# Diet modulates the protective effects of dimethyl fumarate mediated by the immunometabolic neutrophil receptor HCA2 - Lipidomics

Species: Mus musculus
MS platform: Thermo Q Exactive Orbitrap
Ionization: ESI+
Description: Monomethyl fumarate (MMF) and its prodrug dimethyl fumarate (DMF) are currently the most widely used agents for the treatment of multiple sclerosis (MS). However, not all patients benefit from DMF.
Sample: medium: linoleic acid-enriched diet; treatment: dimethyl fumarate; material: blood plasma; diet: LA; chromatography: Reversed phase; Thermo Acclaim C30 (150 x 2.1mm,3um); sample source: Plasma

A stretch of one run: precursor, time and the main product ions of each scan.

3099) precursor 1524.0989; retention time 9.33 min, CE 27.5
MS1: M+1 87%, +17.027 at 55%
<pre>
125.0002 4
184.0740 100
</pre>

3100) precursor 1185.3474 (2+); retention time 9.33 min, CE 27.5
<pre>
198.0892 4
465.2398 6
575.5057 13
576.5093 4
597.4870 51
598.4890 17
601.5215 25
602.5241 7
623.5030 100
624.5091 27
721.4799 36
722.4817 10
747.4960 65
748.4987 18
780.5529 41
781.5613 14
806.5692 74
807.5744 24
</pre>

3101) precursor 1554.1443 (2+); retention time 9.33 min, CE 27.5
<pre>
502.3316 57
575.5099 34
597.4893 96
598.4930 46
623.5021 61
624.5084 36
721.4831 63
722.4862 37
747.4980 48
748.5002 32
758.5782 43
770.5717 39
780.5505 100
781.5557 56
784.5853 71
785.5937 25
806.5750 76
807.5775 34
</pre>

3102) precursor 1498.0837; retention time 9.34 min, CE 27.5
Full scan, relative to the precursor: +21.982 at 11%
<pre>
184.0740 100
758.5654 4
</pre>

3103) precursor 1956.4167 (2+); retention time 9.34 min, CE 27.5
<pre>
575.5064 16
576.5107 8
597.4858 60
598.4907 15
601.5209 9
621.4932 11
623.5026 84
624.5060 22
721.4800 49
722.4860 15
745.4795 12
747.4965 59
748.4965 17
780.5544 76
781.5569 22
806.5696 100
807.5741 23
1564.1379 7
</pre>

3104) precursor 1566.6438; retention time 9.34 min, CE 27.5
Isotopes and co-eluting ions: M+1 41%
<pre>
146.9822 8
184.0740 100
198.0898 3
597.4869 5
598.4896 4
623.5027 6
624.5067 4
</pre>

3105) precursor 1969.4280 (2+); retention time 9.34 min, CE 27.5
<pre>
575.5093 7
597.4864 36
598.4957 15
601.5263 16
621.4924 11
623.5040 89
624.5063 22
721.4787 30
745.4831 7
747.4966 65
748.4987 20
771.4863 9
780.5547 53
781.5588 24
804.5561 8
806.5682 100
807.5724 35
830.5709 7
</pre>

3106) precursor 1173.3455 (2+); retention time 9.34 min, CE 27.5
<pre>
465.2393 9
575.5002 20
576.5093 17
597.4879 100
597.5805 8
598.4908 62
599.4949 7
623.5023 50
624.5077 29
721.4772 66
722.4799 34
747.5011 27
748.4970 20
780.5522 70
781.5549 45
782.5599 12
806.5659 34
807.5695 24
</pre>

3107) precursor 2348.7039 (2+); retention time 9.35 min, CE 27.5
<pre>
597.4859 43
598.4943 18
601.5239 10
623.5011 68
624.5005 24
721.4827 38
722.4816 8
747.4990 58
748.5037 15
780.5541 73
781.5540 29
784.5939 9
806.5702 100
807.5703 31
1564.1387 10
1590.1249 8
2300.6924 8
2637.9390 8
</pre>

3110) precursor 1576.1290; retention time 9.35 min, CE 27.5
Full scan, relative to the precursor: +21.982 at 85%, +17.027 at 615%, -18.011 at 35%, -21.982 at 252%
<pre>
146.9825 36
184.0739 100
185.0775 6
198.0883 7
575.5076 10
597.4868 29
599.5107 6
601.5263 7
609.4943 9
621.4894 8
623.5027 25
624.5056 14
648.3564 6
721.4809 11
747.4931 13
780.5562 10
806.5669 11
1147.4935 7
</pre>

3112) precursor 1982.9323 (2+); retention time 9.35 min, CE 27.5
<pre>
597.4884 18
598.4895 10
601.5217 16
623.5020 73
624.5052 32
647.5070 14
648.4993 8
721.4820 24
722.4893 16
747.4968 62
748.5031 16
771.4965 8
780.5544 27
781.5641 23
806.5682 100
807.5754 41
808.5822 12
830.5652 13
</pre>

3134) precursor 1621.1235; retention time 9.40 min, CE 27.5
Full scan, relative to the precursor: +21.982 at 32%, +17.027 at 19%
<pre>
124.9999 4
146.9820 7
184.0739 100
185.0766 6
597.4849 6
623.5062 5
681.5427 5
</pre>

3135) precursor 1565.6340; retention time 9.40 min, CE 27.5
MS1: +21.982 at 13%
<pre>
146.9822 66
184.0739 100
198.0893 9
575.5052 12
576.5085 10
597.4874 42
598.4908 34
601.5200 13
623.5029 47
624.5065 33
721.4808 21
722.4847 15
747.4955 18
748.4974 19
780.5560 16
781.5587 18
806.5643 14
807.5743 15
</pre>

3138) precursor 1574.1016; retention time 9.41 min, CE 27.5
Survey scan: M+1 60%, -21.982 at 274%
<pre>
146.9823 22
184.0739 100
427.0226 4
524.2363 5
597.4850 11
623.5096 13
624.5068 17
625.5100 7
747.4976 9
808.5950 8
904.5420 6
994.2463 5
1014.4676 5
1083.9379 5
1551.6051 5
</pre>

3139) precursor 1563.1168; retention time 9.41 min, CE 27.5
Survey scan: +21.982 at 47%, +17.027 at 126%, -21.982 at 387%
<pre>
146.9823 41
184.0740 100
198.0896 6
575.5056 8
592.5334 11
597.4868 41
598.4915 9
621.4871 17
622.4929 8
623.5049 17
624.5073 7
721.4818 15
722.4884 8
745.4703 8
747.4941 7
780.5564 14
781.5548 8
806.5674 9
</pre>

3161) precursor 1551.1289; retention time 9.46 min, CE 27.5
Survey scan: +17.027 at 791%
<pre>
146.9817 4
184.0739 100
185.0773 7
</pre>

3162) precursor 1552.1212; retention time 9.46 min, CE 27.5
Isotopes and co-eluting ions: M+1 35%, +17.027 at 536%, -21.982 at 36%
<pre>
124.9997 4
146.9817 5
184.0739 100
185.0770 10
</pre>

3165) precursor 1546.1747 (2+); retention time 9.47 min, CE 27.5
<pre>
507.5339 27
592.5315 58
597.4882 82
623.5040 55
647.5021 45
716.5260 62
721.4849 60
747.5006 26
753.6202 41
754.6201 26
771.4967 37
775.6018 100
776.6066 27
780.5570 55
792.5947 56
793.5942 43
806.5710 42
2711.1292 29
</pre>

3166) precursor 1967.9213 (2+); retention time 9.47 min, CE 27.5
<pre>
592.5332 54
593.5316 36
597.4926 60
623.5076 67
624.5087 38
647.5079 70
716.5304 52
721.4838 58
747.4953 77
748.5005 39
771.5004 51
775.5963 100
776.6095 62
780.5591 61
806.5706 84
807.5785 42
830.5760 51
831.5818 53
</pre>

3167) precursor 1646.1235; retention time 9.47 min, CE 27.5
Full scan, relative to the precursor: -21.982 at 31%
<pre>
146.9815 3
154.6473 3
184.0739 100
185.0768 6
188.0822 3
237.2485 3
277.3002 4
387.4616 4
526.8582 4
529.5035 4
593.7884 5
611.4713 5
776.6948 5
1285.9318 8
</pre>

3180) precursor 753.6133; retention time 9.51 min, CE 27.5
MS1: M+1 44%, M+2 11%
<pre>
86.0967 4
184.0740 100
</pre>

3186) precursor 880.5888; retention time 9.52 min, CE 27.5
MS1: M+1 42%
<pre>
66.9253 32
89.0603 46
91.9519 100
327.9965 37
</pre>

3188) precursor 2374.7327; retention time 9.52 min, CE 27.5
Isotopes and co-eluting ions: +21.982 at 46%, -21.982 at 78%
<pre>
184.0740 100
350.7672 7
775.5929 9
1068.0166 11
1347.5431 12
1980.7537 13
</pre>

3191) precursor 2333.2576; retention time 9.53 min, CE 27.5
<pre>
175.6851 11
184.0739 100
449.0714 18
503.7631 13
609.5676 15
1089.5980 19
</pre>

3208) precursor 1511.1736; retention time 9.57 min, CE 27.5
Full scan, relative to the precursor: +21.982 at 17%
<pre>
184.0739 100
</pre>

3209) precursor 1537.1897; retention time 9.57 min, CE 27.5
<pre>
184.0739 100
</pre>

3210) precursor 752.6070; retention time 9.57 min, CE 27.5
<pre>
86.0967 3
184.0741 100
</pre>

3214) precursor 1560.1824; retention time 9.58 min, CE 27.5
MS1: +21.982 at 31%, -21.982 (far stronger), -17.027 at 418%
<pre>
184.0740 100
</pre>

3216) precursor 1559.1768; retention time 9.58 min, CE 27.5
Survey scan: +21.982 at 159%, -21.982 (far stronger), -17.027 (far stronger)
<pre>
118.7552 3
122.6360 3
125.0004 3
146.9823 12
179.4851 4
184.0739 100
185.0776 7
592.5330 7
623.5057 18
678.7822 5
1275.2532 6
</pre>

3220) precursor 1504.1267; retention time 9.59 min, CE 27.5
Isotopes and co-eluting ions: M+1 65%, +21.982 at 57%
<pre>
184.0739 100
</pre>

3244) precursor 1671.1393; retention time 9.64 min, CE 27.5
<pre>
125.0002 3
184.0740 100
784.5883 3
</pre>

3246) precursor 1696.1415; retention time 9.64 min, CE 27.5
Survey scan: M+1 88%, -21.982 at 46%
<pre>
125.0001 4
184.0740 100
185.0776 5
</pre>

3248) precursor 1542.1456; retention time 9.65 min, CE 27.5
<pre>
125.0002 3
184.0740 100
</pre>

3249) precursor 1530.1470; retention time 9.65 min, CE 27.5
<pre>
184.0740 100
</pre>

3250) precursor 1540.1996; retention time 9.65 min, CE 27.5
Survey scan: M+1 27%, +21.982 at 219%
<pre>
125.0002 3
184.0740 100
185.0775 14
186.0785 4
</pre>

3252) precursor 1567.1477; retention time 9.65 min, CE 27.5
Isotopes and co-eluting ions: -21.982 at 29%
<pre>
184.0740 100
185.0775 5
</pre>

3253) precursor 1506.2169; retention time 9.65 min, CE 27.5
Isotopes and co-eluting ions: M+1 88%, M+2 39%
<pre>
184.0739 100
753.6174 4
</pre>

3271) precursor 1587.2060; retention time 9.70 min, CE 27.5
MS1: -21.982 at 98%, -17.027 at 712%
<pre>
124.9997 3
184.0740 100
185.0775 6
</pre>

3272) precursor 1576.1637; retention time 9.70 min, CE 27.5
<pre>
184.0740 100
</pre>

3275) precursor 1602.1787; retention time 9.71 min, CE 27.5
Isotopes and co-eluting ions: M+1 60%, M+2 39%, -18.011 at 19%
<pre>
184.0739 100
185.0771 3
</pre>

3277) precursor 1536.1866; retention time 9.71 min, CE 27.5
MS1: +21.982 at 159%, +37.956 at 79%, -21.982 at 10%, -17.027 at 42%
<pre>
184.0739 100
</pre>

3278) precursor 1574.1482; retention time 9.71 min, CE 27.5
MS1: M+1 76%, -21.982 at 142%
<pre>
125.0000 3
184.0739 100
</pre>

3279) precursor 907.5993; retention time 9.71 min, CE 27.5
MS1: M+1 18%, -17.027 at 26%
<pre>
86.0949 15
91.9474 30
91.9537 100
119.0631 16
120.9723 14
183.9226 14
360.0552 17
887.9573 17
</pre>

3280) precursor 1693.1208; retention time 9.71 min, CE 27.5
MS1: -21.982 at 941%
<pre>
124.2430 3
129.2071 4
133.2357 3
146.9822 34
162.8154 4
166.5055 4
184.0737 21
239.2353 5
305.9794 5
313.4440 5
491.2585 6
601.5236 20
623.5029 100
747.5009 35
806.5693 34
1115.4026 6
</pre>

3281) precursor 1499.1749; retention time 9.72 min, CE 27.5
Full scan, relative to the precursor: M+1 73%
<pre>
125.0005 5
184.0739 100
</pre>

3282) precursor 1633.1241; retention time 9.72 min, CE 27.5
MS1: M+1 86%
<pre>
184.0739 100
1100.0522 3
</pre>

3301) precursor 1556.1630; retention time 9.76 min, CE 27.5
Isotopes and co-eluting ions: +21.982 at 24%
<pre>
184.0740 100
</pre>

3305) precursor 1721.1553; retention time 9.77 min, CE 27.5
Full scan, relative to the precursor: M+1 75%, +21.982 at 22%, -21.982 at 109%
<pre>
125.0002 3
146.9816 11
184.0740 100
649.5208 10
650.5237 8
773.5056 4
774.5248 7
832.5872 5
834.6183 5
957.3802 4
</pre>

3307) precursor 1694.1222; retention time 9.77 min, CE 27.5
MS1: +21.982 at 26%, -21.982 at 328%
<pre>
146.9822 71
184.0739 47
225.2621 6
232.1737 7
240.4870 7
277.8727 8
601.5209 22
602.5347 10
623.5062 100
624.5016 47
747.4973 47
748.5029 28
758.5295 10
768.7101 8
806.5776 42
807.5707 18
1122.9993 11
1296.6400 10
</pre>

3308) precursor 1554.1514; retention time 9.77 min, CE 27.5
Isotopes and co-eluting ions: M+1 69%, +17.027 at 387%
<pre>
146.9822 4
184.0739 100
185.0767 5
362.8449 3
623.5033 7
769.1821 3
1217.3059 3
1391.5615 4
</pre>

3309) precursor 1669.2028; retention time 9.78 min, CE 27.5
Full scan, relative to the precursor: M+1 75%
<pre>
146.9818 7
184.0739 100
185.0773 4
623.5074 7
649.5186 4
747.5001 4
</pre>

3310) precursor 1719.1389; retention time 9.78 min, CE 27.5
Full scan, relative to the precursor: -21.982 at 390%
<pre>
134.6604 6
146.9818 36
161.6501 6
184.0742 22
238.6768 8
383.0896 9
627.5380 19
647.5046 17
649.5188 100
773.5165 35
831.1285 13
832.5891 25
961.5217 11
1400.2496 12
1673.8145 14
</pre>

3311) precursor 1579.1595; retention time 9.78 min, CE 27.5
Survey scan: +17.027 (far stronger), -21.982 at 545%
<pre>
124.9997 3
146.9821 20
184.0739 100
185.0770 8
198.0905 3
429.0898 3
611.5066 8
623.5063 11
624.5076 6
649.5305 4
736.5047 4
748.5051 5
806.5739 5
807.5677 5
1217.2670 4
</pre>

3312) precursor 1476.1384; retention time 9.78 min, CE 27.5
<pre>
184.0739 100
732.7430 3
1073.7832 3
1259.6338 3
</pre>

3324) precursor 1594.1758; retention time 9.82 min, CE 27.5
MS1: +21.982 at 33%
<pre>
184.0739 100
</pre>

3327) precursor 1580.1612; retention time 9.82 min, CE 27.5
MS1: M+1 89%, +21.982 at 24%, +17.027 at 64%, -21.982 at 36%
<pre>
146.9822 3
184.0739 100
</pre>

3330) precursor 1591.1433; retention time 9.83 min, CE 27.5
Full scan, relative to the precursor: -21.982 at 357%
<pre>
146.9823 63
184.0739 66
198.0895 5
313.2748 5
597.4913 6
598.4907 4
601.5199 14
602.5271 10
623.5035 100
623.6064 5
624.5068 56
649.5199 9
650.5232 4
747.4965 44
748.4988 26
773.5102 7
806.5695 36
807.5719 25
</pre>

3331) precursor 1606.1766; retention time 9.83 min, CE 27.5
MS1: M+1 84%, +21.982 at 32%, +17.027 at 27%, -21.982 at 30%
<pre>
146.9821 4
184.0739 100
</pre>

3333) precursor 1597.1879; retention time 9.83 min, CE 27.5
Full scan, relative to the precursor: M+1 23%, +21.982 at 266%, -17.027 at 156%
<pre>
146.9823 5
184.0739 100
185.0776 16
186.0785 4
623.5034 5
</pre>

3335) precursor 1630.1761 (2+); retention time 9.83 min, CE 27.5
<pre>
623.5024 59
624.5077 43
635.5104 35
636.5068 28
649.5167 100
650.5223 38
673.5192 26
747.4989 47
773.5129 61
774.5150 50
806.5717 38
807.5749 32
821.6168 25
832.5881 64
833.5876 39
834.6030 33
1422.1067 24
3150.9722 26
</pre>
